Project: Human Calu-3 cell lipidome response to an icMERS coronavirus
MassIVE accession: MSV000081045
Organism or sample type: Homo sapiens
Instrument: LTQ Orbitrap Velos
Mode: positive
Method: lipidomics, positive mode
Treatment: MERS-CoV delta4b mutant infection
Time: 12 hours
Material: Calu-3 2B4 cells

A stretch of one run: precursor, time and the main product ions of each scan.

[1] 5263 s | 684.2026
Peak m/z,RA
147.0657,14
149.0449,44
167.0558,4
207.0324,14
209.0114,2
221.0845,48
223.0635,8
225.0431,36
239.0952,14
266.9990,15
268.9786,1
281.0512,23
285.0099,32
299.0617,15
324.9864,11
326.9676,2
339.0367,1
341.0178,100
342.9966,2
344.9780,2
355.0702,33
359.0288,77
400.9845,20
415.0350,2
418.9953,5
429.0878,6
475.0055,4
569.3973,1

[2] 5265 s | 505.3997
Peak m/z,RA
281.1207,18
282.0602,11
283.0744,24
301.0528,6
337.2546,5
345.2689,5
356.0434,4
362.3429,5
373.3743,4
417.2676,23
420.1946,9
423.1997,16
443.5373,7
445.3458,35
446.6768,5
447.3341,14
448.2165,8
462.3233,5
463.5331,7
469.5202,10
470.2228,5
477.4638,5
487.4591,100
488.4954,26
489.2682,5
496.2407,8
496.8438,40
497.5235,18

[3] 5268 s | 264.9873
Peak m/z,RA
109.1011,1
221.9930,5
222.9771,100
223.9783,75
224.9790,23
247.2427,3
247.9719,1
264.9873,79

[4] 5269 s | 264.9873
Peak m/z,RA
81.0783,5
83.0614,4
97.0500,4
105.0228,2
109.0072,5
111.0264,4
121.0366,3
133.0787,3
135.0108,10
136.9854,5
144.9940,3
149.0309,6
151.0280,4
163.2018,2
177.1327,7
191.0865,6
204.2190,3
205.0847,11
206.0958,6
207.1039,8
209.2189,4
219.2059,8
220.1315,3
223.0905,4
229.2117,3
237.1833,4
246.2312,3
247.1499,100

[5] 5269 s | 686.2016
Peak m/z,RA
147.0657,16
149.0450,44
207.0327,12
221.0847,66
222.0840,16
223.0798,17
225.0433,35
227.0404,13
239.0959,16
266.9977,13
281.0515,18
285.0098,19
287.0068,11
299.0626,12
341.0179,87
342.0180,50
343.0159,100
355.0699,56
356.0704,28
357.0680,74
359.0291,61
360.0286,33
361.0262,74
400.9821,13
402.9820,16
429.0889,28
430.0883,15
431.0873,47

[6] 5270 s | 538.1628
Peak m/z,RA
147.0657,26
149.0449,86
150.0440,11
151.0418,27
167.0555,11
221.0848,21
223.0649,12
281.0513,95
282.0516,42
282.2792,15
283.0485,100
299.0618,65
300.0623,29
301.0593,77
326.9646,8
328.9639,18
341.0170,10
343.0154,25
344.9755,11
345.9765,8
346.9742,24
361.0275,16
415.0385,13
416.0382,15
417.0350,97
419.8516,15
478.8674,21
505.1061,9

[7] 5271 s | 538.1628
Peak m/z,RA
281.1234,9
282.0706,4
283.1069,9
299.2412,3
300.1350,2
301.0830,2
453.2190,1
478.3541,1
480.3891,1
505.1315,38
519.7304,4
521.1461,100

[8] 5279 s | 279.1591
Peak m/z,RA
123.0930,3
148.9353,38
161.1229,3
163.0629,6
165.1460,7
166.9851,28
169.0767,4
171.1619,4
172.0143,13
177.9841,3
183.1548,5
193.1368,5
196.2228,3
205.0419,100
215.1515,3
219.1247,15
220.1158,9
221.1964,10
225.1496,3
233.2057,9
234.1338,4
235.1370,6
237.1718,8
243.2421,16
251.2286,12
261.1877,77
262.1780,18
279.1571,56

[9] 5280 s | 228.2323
Peak m/z,RA
88.1002,4
97.0658,5
98.0798,4
114.0998,6
114.9625,8
116.0947,5
128.0005,73
139.0074,3
140.0131,4
154.0165,11
154.9927,3
156.1692,3
166.0103,10
168.0667,31
169.1254,13
170.0838,37
171.2193,3
172.9508,4
175.0848,3
182.1206,21
183.1282,5
186.9832,27
192.2291,46
193.2199,6
197.0884,9
209.1333,3
210.0838,100
210.9972,66

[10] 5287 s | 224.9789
Peak m/z,RA
107.0027,4
111.1043,3
123.0969,8
124.0699,2
125.0950,2
135.1459,2
138.1431,2
140.9633,2
142.1798,2
149.1490,6
151.0949,5
152.0673,2
153.0701,2
161.1091,4
165.1111,15
167.0874,9
168.1748,10
179.1497,15
182.1903,4
183.0915,17
183.9590,2
189.2210,14
193.1681,3
197.0651,3
207.2045,100
208.1725,28
209.0243,7
213.0994,2

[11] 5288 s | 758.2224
Peak m/z,RA
106.0721,2
147.0658,7
149.0452,27
161.1261,2
175.2034,2
184.0735,100
207.0315,5
221.0846,20
225.0431,10
239.0944,5
281.0512,44
285.0085,6
295.1013,3
299.0620,37
326.9669,4
341.0177,33
344.9771,9
355.0701,23
359.0286,24
415.0370,25
429.0868,7
475.0086,4
603.6276,2
703.7621,2
718.6088,3

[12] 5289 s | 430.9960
Peak m/z,RA
98.9840,100
104.9921,17
111.9073,2
149.0448,4
188.1423,3
188.2088,2
208.9532,14
210.9503,8
225.8696,3
232.9460,2
243.2959,2
311.2946,27
312.2983,5
320.9152,3
329.1504,2
332.6901,2
338.3453,2
341.2559,3
343.0138,6
361.0260,7

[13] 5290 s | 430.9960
Peak m/z,RA
104.9767,6
208.9535,10
210.9525,9
225.2083,6
237.1342,7
259.1956,4
312.3376,15
317.2353,6
318.9413,42
319.9258,5
320.9716,100
321.9659,6
341.1974,4
342.1303,9
343.0936,26
346.0004,4
349.0284,25
357.2769,5
361.0831,8
371.2487,17
373.1625,12
385.4513,5
386.6613,4
396.1005,5
412.4129,16
413.4340,24
414.4484,12
422.8636,5

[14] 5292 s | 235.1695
Peak m/z,RA
109.1464,2
121.1466,4
123.0748,6
125.1312,2
133.0818,3
135.0826,3
137.1299,2
139.0957,2
152.1090,1
159.1718,2
161.1600,2
163.1556,2
175.0754,15
177.1128,3
177.9632,4
179.1683,26
180.1873,2
180.8943,1
189.1398,3
192.0498,2
193.0018,100
194.0135,13
217.1286,38
218.1639,11
219.0128,1

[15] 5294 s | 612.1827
Peak m/z,RA
147.0661,7
149.0450,21
151.0416,4
221.0846,38
222.0852,11
223.0810,12
239.0955,10
241.0917,5
266.9989,10
268.0002,4
268.9966,9
281.0515,19
282.0522,9
283.0487,13
285.0097,19
286.0102,9
287.0069,13
299.0621,13
300.0621,5
301.0591,9
355.0705,63
356.0710,39
357.0681,100
400.9844,6
401.9843,7
402.9830,18
417.0353,12
420.9926,6

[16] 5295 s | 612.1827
Peak m/z,RA
221.0461,5
222.0953,2
223.0475,2
269.0552,2
281.0331,4
282.0428,1
283.0638,3
355.0905,58
356.0932,39
357.0778,100
371.1636,4
372.1132,3
373.1890,6
417.1360,2
579.1747,8
595.2399,5

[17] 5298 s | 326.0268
Peak m/z,RA
99.0309,2
163.0861,2
177.1414,2
193.1820,2
209.2131,2
221.2717,2
222.2808,2
225.9657,2
227.0697,2
237.1411,2
238.1545,2
240.1896,3
243.0483,2
245.1128,2
251.1963,4
252.1520,4
254.2159,3
264.1195,2
265.0679,3
266.0883,100
267.0537,39
268.0681,2
269.1546,4
280.1776,4
282.1014,2
284.2214,5
308.2887,28
309.3036,15

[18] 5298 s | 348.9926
Peak m/z,RA
101.1257,45
104.9918,48
130.8447,38
136.0607,33
164.8077,42
180.1612,40
199.1813,34
244.2046,36
264.8774,42
288.9829,100

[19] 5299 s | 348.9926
Peak m/z,RA
136.9101,7
175.1570,7
179.0588,8
193.2494,6
196.1143,9
203.0455,10
206.1533,8
209.0018,6
211.0969,9
219.1965,8
223.2565,9
233.1185,8
247.2310,16
249.1577,6
257.2798,7
261.2197,29
267.1935,23
271.2775,11
273.0677,11
289.3377,34
291.0981,27
307.1675,9
313.3012,25
330.2335,12
331.2792,100
332.2891,18
340.3250,23
341.3150,7

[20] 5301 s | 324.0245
Peak m/z,RA
139.0255,3
169.0074,5
180.0206,7
180.9927,10
187.0182,8
196.1059,4
197.1743,3
206.1260,3
222.0209,3
235.2034,7
239.0110,5
242.9913,5
261.0583,3
264.0235,85
264.9879,100
266.1551,26
266.9925,8
268.2086,5
278.1635,5
280.2422,5
281.2183,4
282.1977,6
288.3102,11
289.1578,3
302.7527,4
305.1811,30
306.3014,77
307.1884,25

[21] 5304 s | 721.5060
Peak m/z,RA
184.0954,33
307.2391,15
381.1452,14
397.1710,15
411.3833,16
422.5082,23
442.3421,15
453.5142,15
471.3943,15
475.4755,13
508.3741,16
551.4204,14
577.7524,30
579.6744,21
595.4589,24
625.6298,20
633.7006,39
636.3618,30
639.5833,16
640.2046,20
661.5324,100
662.5692,40
663.5844,70
668.6379,15
685.7081,29
702.9755,27
703.7418,94
704.6378,39

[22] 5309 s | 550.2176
Peak m/z,RA
92.0607,1
97.1015,2
109.1011,2
111.1156,2
130.1640,1
147.0660,12
149.0448,32
167.0553,4
176.1634,1
207.0323,15
209.0099,2
221.0845,100
225.0430,37
225.9172,2
239.0951,27
281.0511,25
295.1031,18
299.0620,17
313.1159,2
342.3037,1
351.1798,1
355.0680,8
369.1211,11

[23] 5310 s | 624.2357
Peak m/z,RA
136.1421,1
147.0654,11
149.0449,32
167.0548,5
207.0325,19
209.0123,4
221.0842,100
222.8170,2
225.0429,53
230.9763,2
239.0949,29
249.2585,2
261.2156,2
267.8089,1
281.0511,29
295.1029,37
299.0618,19
313.1155,3
336.9692,2
341.0157,4
355.0699,6
359.0351,2
368.7212,1
369.1212,11
413.8015,2
485.9173,2
512.7167,1

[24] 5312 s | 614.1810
Peak m/z,RA
147.0661,8
149.0450,15
151.0416,10
221.0846,24
222.0850,14
223.0807,27
239.0952,7
241.0916,8
268.9966,9
281.0517,8
282.0514,9
283.0485,17
285.0101,10
286.0099,7
287.0068,16
288.0067,6
289.0035,6
301.0593,11
355.0703,20
356.0714,25
357.0675,100
358.0678,44
359.0653,56
402.9806,10
403.9824,6
404.9817,17
417.0352,9
419.0331,12

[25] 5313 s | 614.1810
Peak m/z,RA
222.0919,3
223.1029,3
282.0893,3
283.2423,6
284.1578,2
341.2370,2
355.0737,22
356.0696,30
357.0894,100
358.0786,53
359.1103,75
371.1979,3
373.1617,5
374.1154,6
375.1851,3
415.4083,3
508.0045,3
532.3478,3
553.5851,3
554.7355,3
555.5544,4
556.3945,3
579.4826,2
580.4261,3
581.2687,9
595.4792,4
596.5312,8
597.4326,20

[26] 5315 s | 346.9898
Peak m/z,RA
109.1366,13
121.1385,10
127.1701,10
177.1577,19
179.1706,14
181.1240,10
185.1687,17
187.0562,22
189.0983,21
191.1104,11
193.2473,19
207.0627,9
215.1289,13
219.1632,23
227.1563,10
229.1274,16
235.2990,14
239.2510,8
265.0423,15
276.3361,13
287.2649,38
289.2101,16
301.3049,18
302.1536,9
305.1963,41
321.1982,10
329.3152,100
330.3920,24

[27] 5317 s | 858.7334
Peak m/z,RA
183.9777,100
185.0060,3
512.1616,3
515.0677,3
520.6812,4
532.4412,3
541.5258,3
551.2855,3
561.4583,4
573.6000,3
602.4287,3
659.5128,3
717.8525,4
753.5950,3
754.5655,3
773.5402,3
774.6186,3
777.3193,4
780.7925,3
784.6466,4
798.6834,12
799.8762,6
800.8992,7
807.4668,3
839.7734,8
840.8292,29
841.6574,8
842.6755,4

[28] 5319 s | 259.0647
Peak m/z,RA
54.9329,8
114.8544,5
145.1038,4
149.0008,7
149.8755,5
151.0020,9
152.1585,10
156.8979,48
159.1798,19
175.0232,9
177.0145,14
183.1850,4
185.0528,10
189.0349,18
199.0854,70
201.0552,35
203.2405,32
213.0611,29
214.0777,5
214.9903,12
216.9691,79
217.9949,19
223.1028,4
241.1634,100
242.1934,40
243.0363,15

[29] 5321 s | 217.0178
Peak m/z,RA
59.0352,7
73.0218,1
90.9893,2
97.0952,1
106.1431,3
110.9556,8
115.0734,3
123.0178,3
128.9671,17
129.9949,6
132.9406,5
135.1304,1
144.9820,2
154.9974,59
157.1512,72
158.0171,10
161.0660,8
173.0312,100
175.0810,9
176.1149,2
182.0560,7
185.1308,3
188.2076,1
189.2202,4
199.0912,86
199.8089,11
214.0794,4

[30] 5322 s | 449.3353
Peak m/z,RA
85.0544,6
99.0633,10
141.0962,30
142.0096,27
149.0025,5
179.0547,7
289.2760,8
290.1589,43
291.0881,54
305.1091,5
308.2139,11
309.1794,8
321.2066,5
347.1990,7
361.3116,7
365.1302,9
368.0723,5
371.3703,6
375.3379,8
389.0388,43
389.9797,7
391.3203,14
392.2521,6
403.3119,7
405.3360,8
413.2323,9
431.3312,100
432.3668,26

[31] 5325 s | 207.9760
Peak m/z,RA
138.0798,1
150.0058,2
151.1200,1
166.0868,4
190.1233,2
191.1173,2
207.9762,100

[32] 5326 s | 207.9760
Peak m/z,RA
96.0191,4
109.0130,5
110.0209,24
119.9909,19
125.0063,3
128.0223,5
147.9300,21
149.1536,5
151.0623,17
151.8691,7
162.0089,5
165.1101,11
166.0565,58
166.9366,5
180.1770,40
190.0852,100
191.1182,79
193.0045,13
193.9451,11

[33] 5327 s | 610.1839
Peak m/z,RA
147.0658,4
149.0449,12
167.0556,1
221.0845,30
225.0433,2
239.0952,9
266.9990,10
281.0513,19
285.0098,21
299.0620,13
326.9662,2
339.0400,1
341.0184,1
344.9770,3
355.0703,100
400.9847,15
415.0370,10
418.9964,4
489.0561,2

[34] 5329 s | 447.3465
Peak m/z,RA
83.0789,2
85.0398,23
98.9967,19
141.0096,85
148.9894,7
167.0059,2
287.1741,1
289.1128,100
307.1375,35
387.2715,2
389.2383,1
429.3168,6
430.2285,1
431.0836,5

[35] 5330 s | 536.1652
Peak m/z,RA
147.0656,14
149.0449,47
167.0557,5
207.0321,1
221.0845,14
223.0636,10
225.0428,3
239.0949,5
281.0512,100
283.0321,1
297.0818,1
299.0618,65
326.9659,13
341.0176,14
344.9765,15
355.0690,2
359.0285,10
415.0368,48
503.1075,3

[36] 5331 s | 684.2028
Peak m/z,RA
147.0656,15
149.0448,45
167.0553,6
207.0325,13
209.0119,2
221.0844,47
223.0638,6
225.0431,38
227.0222,1
239.0952,14
266.9988,15
268.9801,1
281.0511,23
285.0098,31
299.0619,17
324.9860,11
341.0176,100
342.9958,3
344.9806,2
355.0701,32
359.0286,73
400.9845,20
415.0386,2
418.9951,6
429.0883,6
475.0034,4
569.4027,2

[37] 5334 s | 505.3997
Peak m/z,RA
221.0113,7
281.1705,7
283.1226,29
399.2944,13
403.3499,8
405.2758,7
408.1224,9
415.9427,19
417.3956,20
419.3990,7
420.1741,13
421.0222,15
423.1501,10
429.4385,10
431.3502,21
433.4993,11
435.2132,7
445.4868,31
446.4455,8
447.3323,32
461.4404,7
463.7462,8
469.5498,11
470.3058,9
478.2293,9
487.4714,100
488.4694,14
496.6501,59

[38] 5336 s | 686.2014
Peak m/z,RA
147.0661,17
149.0448,44
221.0844,74
222.0853,13
223.0788,17
225.0431,37
227.0393,11
239.0950,22
266.9992,12
281.0513,20
283.0475,15
285.0100,17
287.0074,12
299.0613,15
341.0176,94
342.0177,52
343.0156,100
355.0701,64
356.0708,36
357.0678,68
359.0284,64
360.0290,35
361.0260,76
400.9821,11
402.9812,23
429.0893,20
430.0879,14
431.0865,47

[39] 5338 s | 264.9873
Peak m/z,RA
109.1008,1
205.9732,1
221.9927,5
222.9770,100
223.9782,78
224.9790,23
247.2416,3
247.9722,2
264.9872,81

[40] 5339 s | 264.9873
Peak m/z,RA
81.0892,4
109.0958,5
110.8837,4
123.0701,4
137.0822,6
149.1064,7
151.1276,5
153.0356,3
163.1786,8
177.1054,7
181.0272,6
191.0579,3
192.0610,3
194.1705,3
205.0811,9
205.9044,4
207.0959,8
208.0302,4
218.0985,3
219.1768,10
220.9535,3
222.2013,4
223.1260,6
229.1949,3
237.1382,3
246.2737,5
247.1643,100
248.2328,6

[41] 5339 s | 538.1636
Peak m/z,RA
147.0658,21
149.0449,76
150.0437,8
151.0418,18
167.0559,9
221.0850,17
223.0773,11
281.0515,85
282.0518,42
282.2798,13
283.0486,100
299.0616,51
299.3055,7
300.0624,24
301.0593,68
322.9149,8
326.9678,9
328.9632,15
343.0158,18
344.9789,7
346.9742,23
361.0260,17
415.0347,12
416.0377,15
417.0350,82
419.8519,16
478.8665,16
505.1063,8

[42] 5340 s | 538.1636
Peak m/z,RA
281.1185,9
282.0934,6
283.1382,8
299.0966,3
300.2036,1
301.0403,2
478.2051,3
503.8927,2
505.1474,38
519.6584,3
521.1422,100

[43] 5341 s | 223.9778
Peak m/z,RA
82.1120,5
107.9992,7
110.0872,55
112.0435,9
113.0502,4
116.0369,26
119.1466,6
122.1321,3
124.1102,5
136.0061,7
139.1653,13
148.0544,30
149.1242,26
164.0191,87
165.0539,25
166.1764,10
167.1184,46
168.1422,7
178.2148,4
180.1451,10
182.1712,24
182.9786,15
189.1607,3
205.1750,32
206.1913,100
207.1873,51
208.1138,55
210.0670,5

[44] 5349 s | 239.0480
Peak m/z,RA
116.9679,45
117.9713,18
118.9751,3
120.9736,3
124.1125,2
133.0860,3
134.9777,2
138.0005,100
138.1275,2
138.9849,9
139.1123,3
139.9685,2
156.0111,9
162.0005,41
163.9690,2
164.1434,3
179.0270,75
180.0110,6
180.9951,52
181.0838,2
182.1541,17
195.0363,6
196.0397,25
196.1692,3
197.0410,65
221.1519,2
221.2019,4
222.1859,5

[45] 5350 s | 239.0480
Peak m/z,RA
89.1079,5
124.1442,2
125.0320,1
125.9314,1
133.0550,12
137.1216,3
151.1783,4
161.9839,1
163.1676,1
175.1755,2
177.0839,6
178.9635,100
179.9383,5
181.0001,6
182.1906,5
193.2328,5
196.1477,15
197.0635,43
221.2404,35
222.2074,9

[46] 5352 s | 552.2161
Peak m/z,RA
221.0209,17
222.0845,6
223.1015,8
239.2854,2
270.2671,3
295.1619,4
296.2412,8
297.1977,10
352.4363,3
369.1953,5
370.1662,4
371.1758,8
443.1734,2
444.3563,4
445.1705,9
449.4825,2
467.3153,2
470.4216,12
491.6993,2
492.3575,6
494.3952,4
495.3346,4
496.3395,26
517.5131,3
519.1204,6
533.6608,10
534.9665,100
535.5870,15

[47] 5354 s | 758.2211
Peak m/z,RA
113.8641,3
147.0662,9
149.0449,31
167.0562,4
184.0734,100
189.9984,3
207.0328,5
221.0843,31
223.0646,4
225.0435,13
239.0955,5
266.9966,3
281.0511,56
285.0081,4
286.7109,3
299.0619,34
326.9676,5
337.2057,3
341.0178,41
344.9786,12
355.0710,21
359.0289,29
369.3609,3
415.0370,27
429.0903,7
459.0463,3
584.1516,3
584.8731,3

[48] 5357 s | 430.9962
Peak m/z,RA
98.9839,100
101.0330,3
101.9631,3
104.9921,30
114.9200,3
140.9616,3
208.9530,43
210.9501,21
222.1460,3
228.9644,3
283.8589,3
311.2939,22
312.2927,4
318.9205,5
320.9154,6
343.0145,13
361.0263,11

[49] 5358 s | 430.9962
Peak m/z,RA
104.9515,13
208.9962,10
211.1638,9
237.1203,8
243.1952,4
259.0810,3
265.1776,3
311.3608,30
318.9375,62
320.9383,100
321.9726,9
341.1176,5
342.0830,9
343.0405,27
344.2274,3
347.3923,4
349.0066,29
369.3529,5
371.1156,18
372.4486,6
373.1879,5
385.4450,8
388.4176,4
403.4939,3
412.7100,10
413.3855,35
414.2514,9
422.6617,4

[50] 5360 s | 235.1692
Peak m/z,RA
81.0949,4
111.0601,2
119.0723,2
121.1336,1
123.1183,2
133.0033,3
135.0724,2
137.1604,5
139.1830,1
151.1508,5
159.0867,1
161.0582,1
163.1115,3
165.1685,3
175.0671,16
176.0695,2
177.1560,5
179.1201,13
189.1553,6
190.0146,3
192.9221,100
193.9571,4
199.1823,1
217.0986,39
218.1554,13
219.1013,2

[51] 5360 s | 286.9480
Peak m/z,RA
104.9921,100
116.1295,2
177.0676,27
204.9555,4
205.0447,2
216.0983,2
224.9653,4
